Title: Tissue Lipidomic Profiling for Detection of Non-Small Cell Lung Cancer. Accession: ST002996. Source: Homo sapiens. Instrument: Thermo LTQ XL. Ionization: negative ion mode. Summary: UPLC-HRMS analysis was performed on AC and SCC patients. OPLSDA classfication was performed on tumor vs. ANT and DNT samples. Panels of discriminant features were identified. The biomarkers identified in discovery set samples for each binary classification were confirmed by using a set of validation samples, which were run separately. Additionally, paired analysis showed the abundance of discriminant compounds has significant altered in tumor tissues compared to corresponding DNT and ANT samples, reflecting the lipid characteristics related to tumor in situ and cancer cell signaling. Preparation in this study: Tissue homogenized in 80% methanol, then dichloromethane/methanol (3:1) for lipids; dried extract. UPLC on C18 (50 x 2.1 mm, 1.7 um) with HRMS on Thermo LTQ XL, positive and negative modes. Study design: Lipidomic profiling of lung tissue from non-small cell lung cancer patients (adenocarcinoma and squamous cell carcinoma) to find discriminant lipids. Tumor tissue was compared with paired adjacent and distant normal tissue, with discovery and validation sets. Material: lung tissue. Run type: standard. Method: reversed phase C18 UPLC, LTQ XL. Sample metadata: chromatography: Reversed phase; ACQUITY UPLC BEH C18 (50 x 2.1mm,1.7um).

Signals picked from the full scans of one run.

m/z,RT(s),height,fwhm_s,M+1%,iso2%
301.0556,821,3.5e4,13,-,-
193.0862,822,4.6e4,10,-,-
161.0709,822,4.4e4,29,-,-
281.1046,822,4.4e4,26,-,-
429.1250,822,4.2e4,12,-,-
237.0412,822,3.9e4,15,-,-
141.0445,824,4.8e4,45,-,-
117.0444,824,4.4e4,24,-,-
400.0917,824,4.2e4,15,-,-
278.0681,824,3.6e4,7,-,-
111.0074,824,3.6e4,10,-,-
234.0415,824,2.8e4,29,-,-
376.9524,825,4.9e4,76,-,-
407.1689,825,4.8e4,22,-,-
251.0572,825,4.7e4,10,-,-
152.0453,825,4.5e4,8,-,-
341.0874,825,4.5e4,21,-,-
164.0342,825,4.4e4,96,-,-
383.3530,825,4.2e4,17,-,-
295.2277,825,3.6e4,24,-,-
524.0927,825,3.4e4,29,-,-
240.9266,825,3.4e4,15,-,-
195.0303,826,4.7e4,7,-,-
193.0345,826,4.0e4,8,-,-
152.0633,826,3.6e4,12,-,-
323.0598,827,5.4e4,10,-,-
226.0727,827,4.8e4,8,-,-
221.0820,827,4.7e4,29,-,-
237.0778,827,4.6e4,21,-,-
378.9183,827,4.4e4,44,-,-
198.0410,827,4.1e4,10,-,-
290.0394,827,4.1e4,24,-,-
294.0343,827,3.9e4,12,-,-
309.9876,827,3.5e4,13,-,-
223.0397,828,4.5e4,68,-,-
151.0389,829,4.9e4,35,-,-
172.0969,829,4.2e4,9,-,-
199.0253,829,4.0e4,20,-,-
120.0271,829,3.9e4,21,-,-
192.0304,829,3.6e4,7,-,-
283.1914,829,3.5e4,9,-,-
181.0816,831,4.7e4,30,-,-
108.0270,831,4.5e4,12,-,-
736.5743,832,3.5e4,7,-,-
178.9478,832,3.5e4,26,-,-
354.9511,832,3.3e4,9,-,-
455.1353,833,4.7e4,13,-,-
306.9190,833,4.1e4,9,-,-
771.6470,833,4.0e4,19,-,-
901.6251,833,3.3e4,29,-,-
208.0509,834,4.3e4,12,-,-
173.1173,834,4.0e4,22,-,-
211.0255,834,3.8e4,14,-,-
344.1165,834,3.8e4,20,-,-
228.1599,834,3.8e4,12,-,-
168.9883,834,3.5e4,12,-,-
171.0554,835,4.7e4,22,-,-
581.0487,835,4.0e4,20,-,-
226.0616,835,3.5e4,8,-,-
214.0728,835,3.1e4,7,-,-
308.0401,836,4.0e4,30,-,-
131.0431,836,3.5e4,12,-,-
728.6393,838,5.0e4,20,-,-
175.0251,838,4.8e4,20,-,-
483.0971,838,4.8e4,15,-,-
974.9769,839,5.0e4,16,-,-
218.9817,839,4.5e4,56,-,-
117.0444,839,3.9e4,17,-,-
183.0038,839,3.7e4,21,-,-
141.0738,839,3.2e4,9,-,-
181.0854,839,3.0e4,31,-,-
437.0414,840,5.4e4,27,-,-
718.6124,840,5.1e4,9,-,-
200.0821,840,5.0e4,13,-,-
357.9527,840,4.9e4,18,-,-
134.0459,840,4.7e4,13,-,-
200.0569,840,4.4e4,24,-,-
873.6434,840,3.3e4,12,-,-
172.0618,840,2.9e4,7,-,-
294.0343,841,3.9e4,15,-,-
439.0757,841,3.4e4,12,-,-
755.6577,841,3.4e4,14,-,-
841.6050,841,3.0e4,8,-,-
191.0351,842,4.9e4,55,-,-
823.6486,842,4.7e4,16,-,-
127.0135,842,4.4e4,15,-,-
166.0499,842,3.6e4,7,-,-
266.7642,842,3.5e4,9,-,-
218.0464,843,4.2e4,13,-,-
297.2433,843,4.1e4,14,-,-
135.0380,843,3.4e4,14,-,-
117.0184,845,5.2e4,41,-,-
159.9780,845,4.5e4,19,-,-
204.0294,845,4.4e4,22,-,-
197.8513,845,2.6e4,6,-,-
144.0443,846,5.0e4,33,-,-
290.0686,846,3.3e4,13,-,-
294.1793,847,5.2e4,15,-,-
778.6182,847,5.2e4,17,-,-
198.0408,847,4.8e4,24,-,-
712.6462,847,4.2e4,10,-,-
178.0611,847,4.1e4,26,-,-
217.0725,847,4.0e4,13,-,-
168.0655,847,3.8e4,9,-,-
208.0507,847,3.7e4,8,-,-
136.9980,848,5.3e4,65,-,-
144.9906,848,5.1e4,63,-,-
738.6626,848,4.8e4,10,-,-
293.0496,848,4.7e4,8,-,-
200.0821,848,4.6e4,50,-,-
122.0428,848,4.5e4,14,-,-
199.0254,848,4.2e4,7,-,-
180.9883,848,3.6e4,12,-,-
199.0502,848,2.8e4,8,-,-
195.0301,849,5.1e4,21,-,-
177.0183,849,3.9e4,33,-,-
702.5154,849,3.5e4,14,-,-
125.0230,850,4.6e4,49,-,-
295.0818,850,4.4e4,14,-,-
281.1045,850,4.3e4,12,-,-
223.1333,850,3.0e4,8,-,-
177.0402,852,4.9e4,38,-,-
164.0342,852,3.9e4,12,-,-
528.0848,852,3.7e4,10,-,-
138.0294,853,5.0e4,26,-,-
115.0287,853,4.6e4,23,-,-
250.0730,853,3.7e4,28,-,-
151.0388,853,3.4e4,12,-,-
264.9342,853,3.4e4,19,-,-
206.0711,854,4.5e4,13,-,-
190.0248,854,4.4e4,8,-,-
810.6435,854,4.2e4,29,-,-
615.1332,855,4.5e4,44,-,-
172.0970,855,4.2e4,12,-,-
112.0026,855,3.9e4,23,-,-
219.0511,855,3.6e4,44,-,-
253.0726,855,2.9e4,8,-,-
163.0390,856,5.0e4,12,-,-
195.0300,856,4.8e4,26,-,-
515.0576,856,4.7e4,26,-,-
156.8937,856,4.4e4,42,-,-
378.9180,856,4.0e4,10,-,-
199.0970,856,3.7e4,9,-,-
844.6073,857,5.0e4,8,-,-
539.0622,857,4.8e4,27,-,-
185.9679,857,3.5e4,20,-,-
275.0345,857,3.3e4,10,-,-
684.2284,857,3.1e4,6,-,-
201.9399,859,4.5e4,9,-,-
177.0660,859,3.8e4,14,-,-
295.2277,859,3.2e4,9,-,-
481.1232,860,5.0e4,23,-,-
724.9106,860,4.1e4,27,-,-
180.0301,861,3.6e4,20,-,-
794.6486,862,5.1e4,8,-,-
159.8928,862,5.0e4,48,-,-
124.0026,862,4.0e4,35,-,-
208.0256,862,4.0e4,13,-,-
134.8638,862,3.2e4,14,-,-
172.0142,862,3.2e4,9,-,-
204.9562,863,4.4e4,10,-,-
782.6883,863,3.6e4,9,-,-
250.8467,863,3.3e4,8,-,-
221.0575,863,3.0e4,9,-,-
193.0862,863,3.0e4,16,-,-
850.6754,864,5.1e4,10,-,-
126.0183,864,4.9e4,73,-,-
101.9794,864,4.9e4,56,-,-
204.0407,864,4.2e4,15,-,-
173.1173,864,4.2e4,12,-,-
301.0554,864,4.1e4,15,-,-
169.0398,864,4.0e4,13,-,-
134.0459,864,3.9e4,10,-,-
153.0294,866,5.0e4,48,-,-
248.0287,866,4.6e4,65,-,-
295.0818,866,4.1e4,9,-,-
446.9057,866,2.9e4,7,-,-
200.0568,867,4.4e4,22,-,-
240.9269,868,3.2e4,5,-,-
421.0152,868,2.9e4,15,-,-
262.0444,869,5.2e4,35,-,-
234.0416,869,4.7e4,8,-,-
197.0821,869,3.8e4,7,-,-
213.0773,869,3.8e4,19,-,-
113.7759,869,2.7e4,12,-,-
120.0271,870,4.9e4,16,-,-
124.0391,870,4.7e4,43,-,-
872.6389,870,4.2e4,17,-,-
294.1790,870,4.2e4,7,-,-
127.0136,870,3.7e4,13,-,-
111.0074,870,3.6e4,12,-,-
974.9764,871,4.9e4,14,-,-
172.9403,871,4.7e4,55,-,-
435.0754,871,4.6e4,13,-,-
299.2592,871,3.2e4,13,-,-
700.9076,873,5.3e4,19,-,-
247.0622,873,4.1e4,14,-,-
192.0304,873,3.9e4,7,-,-
201.9401,873,3.6e4,19,-,-
228.7982,873,3.5e4,41,-,-
248.9727,873,3.4e4,12,-,-
225.0411,874,4.8e4,32,-,-
152.0634,874,4.1e4,25,-,-
190.8874,874,4.1e4,20,-,-
159.9779,874,4.0e4,13,-,-
409.0837,874,3.7e4,15,-,-
237.0776,874,3.4e4,7,-,-
206.0463,875,5.2e4,58,-,-
311.1687,875,4.9e4,29,-,-
209.0825,875,4.4e4,19,-,-
175.0252,875,4.4e4,30,-,-
223.0398,875,4.0e4,30,-,-
163.0389,875,3.9e4,9,-,-
238.0366,875,3.7e4,11,-,-
249.0779,875,3.7e4,21,-,-
357.9526,875,3.6e4,18,-,-
216.0407,875,3.4e4,6,-,-
331.0661,876,5.3e4,17,-,-
151.0389,876,4.9e4,23,-,-
789.5468,876,4.6e4,9,-,-
764.6371,876,4.2e4,9,-,-
483.0970,876,4.0e4,7,-,-
264.9342,876,3.8e4,7,-,-
122.0427,876,3.1e4,12,-,-
215.1282,876,2.9e4,16,-,-
201.1125,877,5.3e4,40,-,-
295.0471,877,5.0e4,9,-,-
180.0557,877,4.4e4,23,-,-
204.9561,877,4.1e4,15,-,-
290.0394,877,4.0e4,13,-,-
290.0685,877,3.5e4,24,-,-
237.0412,877,3.5e4,25,-,-
144.9905,877,3.5e4,7,-,-
132.8666,878,5.1e4,19,-,-
198.0776,878,4.9e4,14,-,-
313.2385,878,4.8e4,47,-,-
271.0451,878,4.0e4,18,-,-
755.6527,878,3.9e4,6,-,-
189.0296,880,5.1e4,84,-,-
376.9524,880,4.3e4,33,-,-
241.0727,880,4.2e4,34,-,-
468.1360,880,3.9e4,18,-,-
259.0448,880,3.9e4,33,-,-
548.1494,880,3.9e4,15,-,-
367.2646,880,3.5e4,14,-,-
152.0453,880,2.8e4,6,-,-
738.6625,881,4.7e4,12,-,-
125.0343,881,4.2e4,34,-,-
198.0408,881,4.0e4,11,-,-
193.0344,881,4.0e4,8,-,-
294.1792,881,4.0e4,13,-,-
117.0443,881,3.8e4,11,-,-
266.0683,881,3.4e4,8,-,-
117.0543,881,2.5e4,13,-,-
243.1791,883,3.6e4,16,-,-
181.3750,883,3.0e4,14,-,-
729.6386,883,2.9e4,12,-,-
112.9978,884,5.2e4,25,-,-
131.0701,884,4.8e4,80,-,-
179.0452,884,4.8e4,14,-,-
147.0381,884,4.8e4,11,-,-
177.0184,884,4.7e4,27,-,-
179.0349,884,2.7e4,12,-,-
399.1310,884,2.5e4,11,-,-
171.0553,885,4.7e4,35,-,-
216.0408,885,3.7e4,9,-,-
701.5126,885,3.4e4,6,-,-
157.0859,885,3.2e4,13,-,-
192.0305,887,4.1e4,15,-,-
545.0713,887,3.8e4,18,-,-
319.0226,887,3.7e4,18,-,-
266.7642,887,3.7e4,8,-,-
229.0811,887,3.6e4,8,-,-
250.0731,887,3.2e4,7,-,-
178.0612,887,3.1e4,12,-,-
213.0773,888,5.2e4,14,-,-
144.0442,888,4.3e4,20,-,-
295.2278,888,4.0e4,18,-,-
138.0296,888,3.7e4,16,-,-
134.0459,889,5.3e4,12,-,-
210.0413,889,4.7e4,15,-,-
262.0733,889,4.6e4,25,-,-
180.0557,889,3.6e4,6,-,-
139.0026,889,3.3e4,14,-,-
195.0302,890,4.6e4,27,-,-
784.7031,891,5.4e4,9,-,-
145.0858,891,4.3e4,7,-,-
331.0663,891,4.2e4,21,-,-
215.9932,891,4.0e4,9,-,-
180.0301,891,2.9e4,7,-,-
139.0136,893,4.7e4,24,-,-
222.0777,893,4.1e4,20,-,-
219.0512,893,3.9e4,20,-,-
756.6684,893,3.3e4,6,-,-
188.8866,893,2.9e4,9,-,-
113.7760,893,2.8e4,9,-,-
135.0439,894,3.8e4,8,-,-
238.0727,895,5.4e4,18,-,-
459.0598,895,3.9e4,7,-,-
792.6697,895,3.9e4,7,-,-
790.6539,895,3.3e4,9,-,-
112.0026,896,5.3e4,55,-,-
310.9310,896,5.0e4,25,-,-
206.0712,896,3.9e4,15,-,-
153.0294,897,4.3e4,8,-,-
196.0436,897,4.2e4,11,-,-
218.9817,898,4.4e4,22,-,-
199.0254,898,4.1e4,15,-,-
435.0755,898,3.5e4,9,-,-
200.0569,898,3.3e4,20,-,-
467.0534,898,3.3e4,8,-,-
150.0185,900,5.0e4,26,-,-
483.0969,900,5.0e4,20,-,-
203.0565,900,4.4e4,21,-,-
255.2327,900,4.4e4,27,-,-
168.0655,900,3.3e4,24,-,-
333.9382,900,2.7e4,18,-,-
367.2644,901,4.7e4,12,-,-
132.9221,901,4.1e4,11,-,-
144.9906,901,4.0e4,19,-,-
173.0710,901,3.1e4,12,-,-
124.0027,902,5.1e4,55,-,-
834.6811,902,4.3e4,12,-,-
127.0136,902,4.2e4,19,-,-
113.7760,902,3.4e4,11,-,-
432.1444,903,5.2e4,14,-,-
499.1280,903,4.0e4,12,-,-
209.0824,903,3.7e4,24,-,-
240.9269,903,2.6e4,14,-,-
301.0846,904,5.1e4,36,-,-
211.0255,904,5.1e4,12,-,-
179.0350,904,4.5e4,11,-,-
503.0316,904,3.7e4,20,-,-
354.9514,904,3.7e4,26,-,-
187.0504,904,3.6e4,21,-,-
548.1496,904,3.5e4,13,-,-
144.0443,904,3.0e4,8,-,-
461.0470,905,5.1e4,13,-,-
378.9183,905,3.7e4,11,-,-
195.0303,907,5.0e4,25,-,-
236.1049,907,4.8e4,38,-,-
136.8904,907,3.9e4,7,-,-
175.0253,907,3.6e4,9,-,-
247.8094,908,4.2e4,32,-,-
294.0345,908,3.9e4,8,-,-
178.0613,909,4.1e4,13,-,-
545.0711,909,4.1e4,9,-,-
238.0364,909,4.0e4,13,-,-
125.0343,909,3.7e4,14,-,-
228.1599,909,3.4e4,20,-,-
198.0409,910,5.0e4,16,-,-
214.0615,910,4.8e4,86,-,-
225.0412,910,4.7e4,48,-,-
234.0779,910,4.3e4,7,-,-
198.0776,910,4.3e4,61,-,-
190.0251,910,4.2e4,6,-,-
518.9888,910,3.6e4,8,-,-
331.0663,910,2.7e4,6,-,-
136.9980,911,5.0e4,51,-,-
215.9933,911,4.2e4,21,-,-
117.0444,911,4.1e4,25,-,-
684.2282,911,3.8e4,41,-,-
218.0466,911,3.4e4,22,-,-
103.0386,911,3.4e4,6,-,-
293.0494,911,2.7e4,9,-,-
125.0231,913,4.9e4,22,-,-
132.9222,914,4.9e4,32,-,-
352.7078,914,4.7e4,15,-,-
205.0512,914,4.3e4,22,-,-
173.1174,914,3.9e4,35,-,-
213.0772,914,3.7e4,16,-,-
224.0460,914,3.6e4,8,-,-
192.0304,914,3.4e4,12,-,-
208.0258,914,3.0e4,5,-,-
236.0573,915,4.8e4,15,-,-
223.0398,915,3.4e4,11,-,-
139.0501,916,5.1e4,20,-,-
235.9257,916,4.2e4,19,-,-
435.0757,916,3.8e4,7,-,-
279.9885,916,3.8e4,6,-,-
140.0340,917,4.2e4,9,-,-
145.0858,917,4.2e4,29,-,-
255.2328,917,4.0e4,8,-,-
200.0569,917,3.8e4,19,-,-
203.9404,917,3.8e4,14,-,-
309.1741,917,3.6e4,11,-,-
191.0350,917,3.6e4,16,-,-
175.0140,917,2.5e4,11,-,-
172.0969,918,5.1e4,40,-,-
468.1362,918,4.4e4,27,-,-
376.9525,918,4.1e4,7,-,-
267.0523,918,3.8e4,18,-,-
499.1278,918,3.6e4,6,-,-
181.1371,918,2.6e4,6,-,-
294.1791,920,4.9e4,38,-,-
228.1600,920,4.1e4,14,-,-
187.8879,920,3.3e4,16,-,-
293.0495,921,5.0e4,39,-,-
139.0137,921,5.0e4,16,-,-
864.7295,921,4.2e4,12,-,-
